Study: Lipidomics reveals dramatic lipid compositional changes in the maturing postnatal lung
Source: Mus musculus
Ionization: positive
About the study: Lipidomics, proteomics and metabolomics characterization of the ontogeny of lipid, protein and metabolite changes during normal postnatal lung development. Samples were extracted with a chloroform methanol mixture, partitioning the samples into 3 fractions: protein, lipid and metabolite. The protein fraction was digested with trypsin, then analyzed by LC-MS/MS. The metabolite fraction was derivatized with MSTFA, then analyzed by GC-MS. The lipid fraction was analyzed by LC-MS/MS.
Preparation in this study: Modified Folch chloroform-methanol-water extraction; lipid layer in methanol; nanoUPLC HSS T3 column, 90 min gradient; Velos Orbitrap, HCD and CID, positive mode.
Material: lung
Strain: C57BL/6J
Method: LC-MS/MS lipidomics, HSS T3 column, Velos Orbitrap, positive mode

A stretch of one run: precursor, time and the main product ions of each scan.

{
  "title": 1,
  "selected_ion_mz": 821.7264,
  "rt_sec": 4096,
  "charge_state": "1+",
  "masses": [521.4688, 522.5044, 523.4706, 524.5332, 548.4759, 549.4542, 550.4697, 575.4876, 576.4749, 804.6832],
  "heights": [0.217, 0.361, 0.390, 0.274, 0.451, 0.844, 0.748, 0.518, 0.581, 1.000]
}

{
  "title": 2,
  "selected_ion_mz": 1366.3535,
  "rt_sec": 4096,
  "masses": [311.0348, 341.0299, 355.0972, 385.0815, 428.9929, 459.0894, 533.2077, 903.2260, 977.2017, 1051.1917],
  "heights": [0.530, 0.328, 1.000, 0.505, 0.766, 0.489, 0.331, 0.552, 0.522, 0.360]
}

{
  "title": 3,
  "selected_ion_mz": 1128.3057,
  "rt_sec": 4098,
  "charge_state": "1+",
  "masses": [149.0436, 221.0825, 225.0409, 239.0929, 281.0487, 285.0076, 299.0593, 341.0151, 355.0670, 359.0254],
  "heights": [0.664, 0.827, 0.638, 0.469, 0.448, 0.488, 0.902, 0.359, 1.000, 0.954]
}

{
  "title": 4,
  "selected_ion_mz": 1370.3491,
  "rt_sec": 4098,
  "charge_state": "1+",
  "masses": [355.3781, 371.1211, 372.0827, 609.2224, 756.3026, 980.1527, 1053.3274, 1054.2860, 1055.1675, 1338.3594],
  "heights": [0.334, 0.344, 1.000, 0.586, 0.336, 0.610, 0.746, 0.325, 0.327, 0.578]
}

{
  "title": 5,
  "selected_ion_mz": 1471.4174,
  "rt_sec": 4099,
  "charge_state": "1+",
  "masses": [609.2285, 873.5699, 1050.7670, 1199.3372, 1201.1191, 1382.4807, 1422.7107, 1423.4193, 1440.3464],
  "heights": [0.038, 0.047, 0.024, 0.035, 0.132, 0.021, 0.279, 1.000, 0.034]
}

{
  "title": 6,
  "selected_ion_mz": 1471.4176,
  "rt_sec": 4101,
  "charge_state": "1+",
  "masses": [681.3112, 1124.8857, 1200.2672, 1420.4973, 1421.5856, 1422.3352],
  "heights": [0.038, 0.091, 0.140, 0.233, 0.047, 1.000]
}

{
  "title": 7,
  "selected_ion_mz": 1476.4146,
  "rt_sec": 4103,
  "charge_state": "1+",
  "masses": [372.1660, 503.2790, 683.1131, 1131.5768, 1201.1575, 1204.7043, 1412.2230, 1426.5657, 1427.4237, 1432.2416],
  "heights": [0.026, 0.022, 0.022, 0.082, 0.025, 0.069, 0.023, 0.315, 1.000, 0.041]
}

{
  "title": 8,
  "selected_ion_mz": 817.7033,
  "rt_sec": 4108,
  "masses": [183.9870, 184.9865, 186.0083, 551.4679, 552.4772, 799.0438, 799.6885, 800.6440],
  "heights": [1.000, 0.119, 0.045, 0.032, 0.032, 0.030, 0.146, 0.037]
}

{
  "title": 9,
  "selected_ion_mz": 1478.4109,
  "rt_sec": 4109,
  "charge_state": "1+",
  "masses": [603.6152, 876.6113, 1207.2146, 1273.3833, 1429.0302],
  "heights": [0.170, 0.158, 0.127, 0.086, 1.000]
}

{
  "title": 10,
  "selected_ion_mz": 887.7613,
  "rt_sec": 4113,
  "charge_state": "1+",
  "masses": [573.5185, 574.4942, 589.4101, 590.4339, 600.5648, 615.5529, 616.4357, 852.6686, 869.5895, 870.7675],
  "heights": [0.169, 0.281, 0.251, 0.425, 0.123, 0.170, 0.467, 0.363, 0.136, 1.000]
}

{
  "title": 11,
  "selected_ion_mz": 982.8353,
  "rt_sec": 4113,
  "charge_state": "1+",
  "masses": [339.2737, 367.2928, 504.1500, 637.5114, 649.5271, 683.5726, 947.8905, 950.8461, 964.9602, 965.8566],
  "heights": [0.075, 0.052, 0.065, 1.000, 0.269, 0.202, 0.053, 0.281, 0.125, 0.372]
}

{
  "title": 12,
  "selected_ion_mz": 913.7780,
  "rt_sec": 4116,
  "masses": [547.4928, 599.6022, 601.5319, 633.5942, 685.6090, 853.6821, 854.8337, 895.8239, 896.8370, 913.7886],
  "heights": [0.148, 0.123, 0.123, 0.138, 0.155, 0.450, 0.205, 0.682, 1.000, 0.990]
}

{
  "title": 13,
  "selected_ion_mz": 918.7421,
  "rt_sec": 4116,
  "masses": [313.2752, 573.4774, 575.5499, 597.4969, 599.5161, 605.5317, 623.5259, 645.5237, 883.7810, 901.7589],
  "heights": [0.184, 1.000, 0.152, 0.195, 0.409, 0.182, 0.264, 0.250, 0.195, 0.830]
}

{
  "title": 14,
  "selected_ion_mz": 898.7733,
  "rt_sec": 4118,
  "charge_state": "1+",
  "masses": [577.5674, 578.5247, 579.4791, 599.4795, 600.4961, 601.4825, 863.7677, 880.7163, 881.7206, 882.4685],
  "heights": [0.058, 0.061, 0.038, 0.111, 0.267, 0.307, 0.039, 0.051, 1.000, 0.039]
}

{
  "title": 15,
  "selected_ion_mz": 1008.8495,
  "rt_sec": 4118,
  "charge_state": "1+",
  "masses": [293.1050, 617.7769, 647.4832, 663.5420, 867.9290, 898.9602, 948.6888, 976.7960, 990.6923, 991.8456],
  "heights": [0.131, 0.122, 0.149, 0.265, 0.169, 0.106, 0.190, 1.000, 0.957, 0.402]
}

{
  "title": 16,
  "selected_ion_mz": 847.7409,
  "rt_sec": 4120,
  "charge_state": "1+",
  "masses": [548.4945, 549.5007, 550.5054, 551.5256, 573.4945, 574.5784, 601.5171, 602.5479, 812.7335, 830.7134],
  "heights": [0.135, 0.174, 0.211, 0.121, 0.126, 0.136, 0.129, 0.172, 0.130, 1.000]
}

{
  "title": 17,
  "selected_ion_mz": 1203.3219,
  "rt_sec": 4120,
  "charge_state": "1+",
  "masses": [280.9964, 340.9561, 355.0331, 356.9820, 429.0172, 430.1219, 431.1660, 503.0606, 504.0934, 505.1272],
  "heights": [0.568, 0.447, 1.000, 0.385, 0.865, 0.455, 0.493, 0.407, 0.372, 0.445]
}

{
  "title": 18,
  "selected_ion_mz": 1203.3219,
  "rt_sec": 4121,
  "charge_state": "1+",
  "masses": [281.0117, 341.0312, 342.0367, 355.0463, 356.0899, 429.1016, 430.0771, 503.1195, 504.0536, 1186.1241],
  "heights": [0.528, 0.433, 0.220, 1.000, 0.475, 0.844, 0.516, 0.617, 0.374, 0.253]
}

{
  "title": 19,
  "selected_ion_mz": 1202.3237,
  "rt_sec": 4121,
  "masses": [267.0037, 280.9390, 324.9943, 340.9500, 354.9764, 415.0513, 429.0330, 503.0909, 1169.0497, 1185.2932],
  "heights": [0.107, 0.374, 0.099, 0.382, 0.639, 0.096, 1.000, 0.544, 0.080, 0.077]
}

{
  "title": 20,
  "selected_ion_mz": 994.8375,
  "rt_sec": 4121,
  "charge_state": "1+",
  "masses": [311.2329, 339.3408, 647.6336, 649.5164, 651.6541, 695.5175, 959.8452, 976.8748, 977.7518],
  "heights": [0.021, 0.048, 0.024, 1.000, 0.033, 0.105, 0.028, 0.029, 0.184]
}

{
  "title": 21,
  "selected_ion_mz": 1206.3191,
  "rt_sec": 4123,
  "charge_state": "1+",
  "masses": [282.9594, 341.0324, 343.0075, 355.1304, 356.0646, 357.0684, 429.0231, 430.0735, 431.1172, 1189.3560],
  "heights": [0.719, 0.712, 0.543, 0.671, 0.749, 0.699, 0.917, 0.958, 1.000, 0.724]
}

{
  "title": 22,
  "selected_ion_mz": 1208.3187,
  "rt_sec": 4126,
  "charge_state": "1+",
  "masses": [282.8900, 355.9895, 357.0903, 358.0425, 429.0763, 430.0768, 431.0383, 431.9814, 505.1432, 507.1489],
  "heights": [0.425, 0.375, 0.938, 0.751, 0.428, 0.678, 1.000, 0.950, 0.704, 0.697]
}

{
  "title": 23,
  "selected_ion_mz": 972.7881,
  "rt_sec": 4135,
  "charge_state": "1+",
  "masses": [599.4691, 625.5204, 626.4941, 627.5089, 649.5149, 651.5391, 673.4859, 675.4923, 937.8267, 955.7542],
  "heights": [0.468, 0.149, 0.089, 0.103, 0.085, 0.080, 0.064, 0.409, 0.065, 1.000]
}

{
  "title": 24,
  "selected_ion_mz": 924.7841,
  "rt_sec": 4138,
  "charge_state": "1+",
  "masses": [577.5176, 578.5372, 597.5115, 600.5590, 601.5229, 625.5306, 626.5505, 627.5469, 889.8003, 907.7631],
  "heights": [0.092, 0.098, 0.065, 0.095, 0.092, 0.072, 0.180, 0.193, 0.064, 1.000]
}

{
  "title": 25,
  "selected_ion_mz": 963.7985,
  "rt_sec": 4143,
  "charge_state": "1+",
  "masses": [601.4041, 602.5916, 617.4019, 618.5701, 650.5347, 664.5597, 666.5126, 928.7246, 946.0121, 946.7311],
  "heights": [0.542, 0.802, 0.503, 0.660, 0.174, 0.313, 0.225, 0.650, 0.286, 1.000]
}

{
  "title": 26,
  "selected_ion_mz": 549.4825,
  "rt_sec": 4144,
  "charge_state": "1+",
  "masses": [135.0446, 137.0730, 211.0900, 219.1397, 237.1618, 239.1663, 265.2078, 313.2447, 475.4492, 549.4899],
  "heights": [0.073, 0.064, 0.107, 0.077, 0.365, 0.228, 0.236, 0.109, 0.065, 1.000]
}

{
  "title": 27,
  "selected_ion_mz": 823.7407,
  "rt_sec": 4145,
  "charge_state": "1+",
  "masses": [523.4596, 524.4586, 548.4852, 549.5201, 550.4738, 551.4824, 552.4758, 577.5240, 578.4879, 806.7178],
  "heights": [0.368, 0.337, 0.258, 0.664, 0.890, 1.000, 0.764, 0.444, 0.461, 0.472]
}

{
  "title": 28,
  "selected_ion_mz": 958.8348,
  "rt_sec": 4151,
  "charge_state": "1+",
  "masses": [601.6110, 611.6700, 613.5121, 635.5515, 637.5591, 671.6226, 900.7664, 926.8286, 940.6626, 941.7932],
  "heights": [0.101, 0.099, 1.000, 0.142, 0.522, 0.172, 0.129, 0.691, 0.338, 0.462]
}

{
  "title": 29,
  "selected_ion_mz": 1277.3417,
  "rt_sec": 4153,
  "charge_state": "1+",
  "masses": [281.0042, 340.9330, 355.0178, 356.0190, 429.0410, 430.0457, 431.0711, 503.0158, 504.0886, 505.1447],
  "heights": [0.573, 0.444, 1.000, 0.482, 0.810, 0.480, 0.454, 0.459, 0.364, 0.333]
}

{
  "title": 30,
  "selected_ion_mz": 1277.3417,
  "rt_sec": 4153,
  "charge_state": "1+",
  "masses": [280.9849, 326.9707, 340.9726, 355.0202, 356.0262, 429.0453, 430.1233, 503.0600, 504.0882, 1244.0248],
  "heights": [0.500, 0.169, 0.446, 1.000, 0.418, 0.981, 0.570, 0.430, 0.370, 0.265]
}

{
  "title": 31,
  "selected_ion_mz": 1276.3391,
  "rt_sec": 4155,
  "masses": [266.9075, 280.9703, 324.9459, 340.9518, 355.0214, 415.0457, 429.0563, 503.0597, 577.0253, 1243.2268],
  "heights": [0.114, 0.373, 0.082, 0.393, 1.000, 0.107, 0.938, 0.688, 0.095, 0.083]
}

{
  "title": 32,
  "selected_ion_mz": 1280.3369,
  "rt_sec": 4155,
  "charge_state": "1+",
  "masses": [281.0270, 341.0276, 355.0304, 356.0731, 357.0611, 430.0450, 431.0581, 432.0550, 504.1179, 505.0599],
  "heights": [0.581, 0.356, 1.000, 0.482, 0.556, 0.814, 0.530, 0.339, 0.298, 0.532]
}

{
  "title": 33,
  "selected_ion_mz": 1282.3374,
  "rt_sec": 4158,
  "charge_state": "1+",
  "masses": [280.9725, 281.9650, 355.0863, 356.0717, 357.0647, 429.1094, 430.1661, 431.1303, 433.1268, 505.1683],
  "heights": [0.624, 0.353, 0.853, 0.461, 0.675, 0.409, 0.355, 1.000, 0.615, 0.659]
}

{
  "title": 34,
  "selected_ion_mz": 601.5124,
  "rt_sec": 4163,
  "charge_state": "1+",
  "masses": [245.1850, 263.1797, 265.2026, 319.2387, 320.2129, 321.2355, 337.2545, 339.2312, 527.4832, 545.5067],
  "heights": [0.257, 0.585, 0.721, 1.000, 0.224, 0.222, 0.242, 0.399, 0.468, 0.467]
}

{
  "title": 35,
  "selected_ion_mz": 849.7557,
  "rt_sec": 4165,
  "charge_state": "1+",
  "masses": [550.5185, 551.5053, 552.5255, 574.5140, 575.5306, 576.5231, 577.5090, 578.5316, 604.6235, 832.7336],
  "heights": [0.311, 0.478, 0.372, 0.353, 0.710, 0.849, 0.507, 0.424, 0.228, 1.000]
}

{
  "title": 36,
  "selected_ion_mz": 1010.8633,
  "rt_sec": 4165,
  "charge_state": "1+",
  "masses": [577.5763, 589.5001, 665.5000, 713.5660, 714.6823, 934.7979, 952.9030, 957.9250, 992.8452, 993.8262],
  "heights": [0.227, 0.198, 0.181, 0.162, 0.150, 0.156, 0.168, 0.180, 1.000, 0.322]
}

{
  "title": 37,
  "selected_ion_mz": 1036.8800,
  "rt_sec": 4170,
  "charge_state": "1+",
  "masses": [547.4026, 780.6427, 896.1549, 900.7943, 906.7029, 914.8068, 922.9382, 976.7434, 978.9945, 1018.9690],
  "heights": [0.359, 0.328, 0.381, 0.405, 0.374, 0.596, 0.368, 0.969, 0.597, 1.000]
}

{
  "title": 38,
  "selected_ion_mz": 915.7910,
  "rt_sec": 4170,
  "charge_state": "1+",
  "masses": [600.5227, 601.4833, 602.5193, 615.5057, 616.4694, 617.4578, 618.5189, 880.7183, 897.7490, 898.7438],
  "heights": [0.149, 0.199, 0.280, 0.242, 0.508, 0.275, 0.591, 0.355, 0.135, 1.000]
}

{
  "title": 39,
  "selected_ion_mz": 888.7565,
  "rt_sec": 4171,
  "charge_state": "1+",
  "masses": [573.4445, 575.4470, 577.5522, 589.5490, 591.4813, 615.4404, 617.5095, 853.6401, 870.8325, 871.6965],
  "heights": [0.050, 0.519, 0.064, 0.149, 0.507, 1.000, 0.101, 0.342, 0.111, 0.856]
}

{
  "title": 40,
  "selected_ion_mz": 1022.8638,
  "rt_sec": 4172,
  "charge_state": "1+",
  "masses": [499.3907, 507.4764, 748.6500, 836.8679, 939.5961, 946.8199, 962.8895, 969.7296, 1004.7186, 1005.6157],
  "heights": [0.253, 0.272, 0.272, 0.361, 0.249, 0.753, 0.671, 0.272, 1.000, 0.253]
}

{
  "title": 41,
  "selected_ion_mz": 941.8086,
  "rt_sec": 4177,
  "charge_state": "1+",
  "masses": [578.6337, 616.5919, 644.6002, 685.6277, 881.8531, 882.8694, 906.0428, 906.8235, 923.9438, 924.7560],
  "heights": [0.298, 0.247, 0.182, 0.237, 0.188, 0.187, 0.187, 0.243, 0.624, 1.000]
}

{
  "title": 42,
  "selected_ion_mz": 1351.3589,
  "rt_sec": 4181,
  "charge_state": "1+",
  "masses": [281.0321, 341.0551, 341.9904, 355.0128, 356.0074, 429.0457, 430.0803, 503.0834, 504.1082, 577.2301],
  "heights": [0.146, 0.385, 0.116, 0.896, 0.403, 1.000, 0.503, 0.370, 0.305, 0.093]
}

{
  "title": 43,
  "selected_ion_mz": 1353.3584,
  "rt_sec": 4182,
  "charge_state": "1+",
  "masses": [341.0252, 355.0047, 355.9913, 357.0084, 429.0740, 430.0340, 431.0393, 503.0732, 504.0266, 505.1094],
  "heights": [0.463, 0.872, 0.652, 0.457, 1.000, 0.727, 0.560, 0.335, 0.332, 0.361]
}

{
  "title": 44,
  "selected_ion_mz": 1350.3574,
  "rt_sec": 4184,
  "masses": [280.9933, 325.0168, 327.0431, 340.9961, 355.0668, 369.1841, 415.0264, 429.0615, 503.1256, 1317.1029],
  "heights": [0.154, 0.153, 0.069, 0.350, 0.811, 0.041, 0.069, 1.000, 0.328, 0.067]
}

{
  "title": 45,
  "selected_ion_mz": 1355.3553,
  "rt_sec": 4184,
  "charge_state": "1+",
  "masses": [340.9861, 342.0440, 355.0321, 356.0125, 357.0595, 429.0301, 430.0903, 431.0401, 432.1376, 505.0976],
  "heights": [0.537, 0.420, 0.976, 0.816, 0.924, 0.867, 0.731, 1.000, 0.600, 0.566]
}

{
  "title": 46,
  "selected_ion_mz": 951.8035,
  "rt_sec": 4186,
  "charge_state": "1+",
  "masses": [603.5596, 604.5653, 605.5568, 606.5718, 650.5601, 651.6300, 652.5647, 653.5612, 654.5752, 934.8009],
  "heights": [0.119, 0.361, 0.596, 0.409, 0.080, 0.125, 0.149, 0.068, 0.123, 1.000]
}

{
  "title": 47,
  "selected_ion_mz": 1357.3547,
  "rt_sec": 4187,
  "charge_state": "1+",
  "masses": [341.9888, 355.1447, 356.0338, 357.0491, 358.0828, 359.0384, 429.0217, 430.0919, 431.1397, 432.0427],
  "heights": [0.451, 0.492, 0.436, 1.000, 0.515, 0.408, 0.563, 0.578, 0.840, 0.638]
}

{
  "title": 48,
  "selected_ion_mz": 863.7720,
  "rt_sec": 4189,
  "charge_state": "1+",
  "masses": [563.5240, 564.5439, 565.5309, 566.5233, 577.5388, 578.5262, 589.5372, 590.5497, 603.5694, 846.7494],
  "heights": [0.318, 0.463, 0.539, 0.349, 0.354, 0.333, 0.457, 0.467, 0.313, 1.000]
}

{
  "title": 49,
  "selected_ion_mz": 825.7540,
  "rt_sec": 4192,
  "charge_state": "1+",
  "masses": [524.4746, 525.5234, 526.4406, 550.5060, 551.4996, 552.4983, 553.4895, 554.5046, 579.5072, 580.5100],
  "heights": [0.189, 0.336, 0.257, 0.499, 1.000, 0.912, 0.305, 0.240, 0.374, 0.392]
}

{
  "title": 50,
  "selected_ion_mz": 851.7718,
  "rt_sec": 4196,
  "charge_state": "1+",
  "masses": [550.5307, 551.5422, 552.5326, 576.5284, 577.5516, 578.5295, 579.5731, 580.5239, 605.6053, 834.7550],
  "heights": [0.412, 0.778, 0.657, 0.398, 0.872, 1.000, 0.649, 0.520, 0.165, 0.366]
}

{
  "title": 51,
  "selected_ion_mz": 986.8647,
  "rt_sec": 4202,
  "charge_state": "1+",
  "masses": [577.6364, 586.6042, 615.7251, 665.7177, 671.6123, 886.6918, 909.6962, 927.3734, 968.7579, 969.7405],
  "heights": [0.255, 0.421, 0.392, 0.522, 0.407, 0.300, 0.269, 0.372, 1.000, 0.502]
}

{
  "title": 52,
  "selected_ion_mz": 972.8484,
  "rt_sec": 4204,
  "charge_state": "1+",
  "masses": [525.4849, 549.6042, 575.6152, 577.4369, 619.5359, 887.0314, 898.8842, 913.1572, 913.7814, 954.8612],
  "heights": [0.132, 0.175, 0.245, 0.154, 0.182, 0.135, 0.171, 0.250, 0.143, 1.000]
}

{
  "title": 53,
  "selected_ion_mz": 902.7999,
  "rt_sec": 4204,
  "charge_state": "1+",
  "masses": [601.5402, 602.5653, 603.5474, 604.5383, 605.5466, 867.8584, 884.7249, 885.7970, 886.5488],
  "heights": [0.279, 0.891, 1.000, 0.362, 0.374, 0.107, 0.055, 0.848, 0.026]
}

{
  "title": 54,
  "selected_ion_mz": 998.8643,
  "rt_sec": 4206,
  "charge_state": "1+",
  "masses": [467.3226, 575.5370, 577.5347, 591.6461, 593.4966, 651.6074, 876.6105, 910.9650, 938.7306, 980.8573],
  "heights": [0.471, 0.380, 0.306, 0.325, 0.320, 0.327, 0.315, 0.353, 0.336, 1.000]
}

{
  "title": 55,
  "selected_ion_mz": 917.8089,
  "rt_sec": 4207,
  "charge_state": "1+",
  "masses": [601.5215, 602.4821, 604.5733, 617.4791, 618.5000, 619.4442, 620.5768, 882.7740, 899.7015, 900.7212],
  "heights": [0.193, 0.308, 0.244, 0.527, 1.000, 0.212, 0.238, 0.403, 0.198, 0.584]
}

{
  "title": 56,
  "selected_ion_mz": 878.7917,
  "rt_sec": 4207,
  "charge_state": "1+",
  "masses": [577.5372, 578.5285, 579.5308, 580.5513, 581.5617, 603.5632, 604.5588, 605.5599, 860.7611, 861.7859],
  "heights": [0.548, 0.866, 0.873, 0.571, 0.335, 0.593, 0.871, 0.756, 0.268, 1.000]
}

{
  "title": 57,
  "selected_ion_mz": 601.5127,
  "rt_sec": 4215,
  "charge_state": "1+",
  "masses": [245.1807, 263.1818, 265.1953, 319.2200, 337.2225, 339.2576, 509.4375, 527.4672, 545.4597, 601.5059],
  "heights": [0.209, 0.450, 0.505, 0.756, 0.160, 0.342, 0.169, 0.406, 0.426, 1.000]
}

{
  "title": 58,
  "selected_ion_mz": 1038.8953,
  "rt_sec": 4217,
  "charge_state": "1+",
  "masses": [575.6215, 724.6251, 816.8671, 892.9943, 945.8004, 962.8389, 964.9038, 980.7238, 1003.5958, 1020.9818],
  "heights": [0.435, 0.442, 0.494, 0.575, 0.525, 0.458, 0.567, 0.959, 0.431, 1.000]
}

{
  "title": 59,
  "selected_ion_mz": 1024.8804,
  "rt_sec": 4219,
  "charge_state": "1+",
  "masses": [505.4529, 617.5823, 679.6226, 681.7510, 701.5878, 932.9258, 949.0133, 966.2267, 967.0724, 1006.7200],
  "heights": [0.203, 0.300, 0.500, 0.343, 0.239, 0.228, 0.238, 0.313, 0.290, 1.000]
}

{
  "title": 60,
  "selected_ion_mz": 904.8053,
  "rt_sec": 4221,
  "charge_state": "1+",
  "masses": [601.5135, 602.5146, 603.5330, 604.5225, 605.5043, 606.5329, 607.5483, 623.6191, 625.4637, 887.7845],
  "heights": [0.127, 0.231, 0.295, 0.322, 0.331, 0.254, 0.184, 0.108, 0.148, 1.000]
}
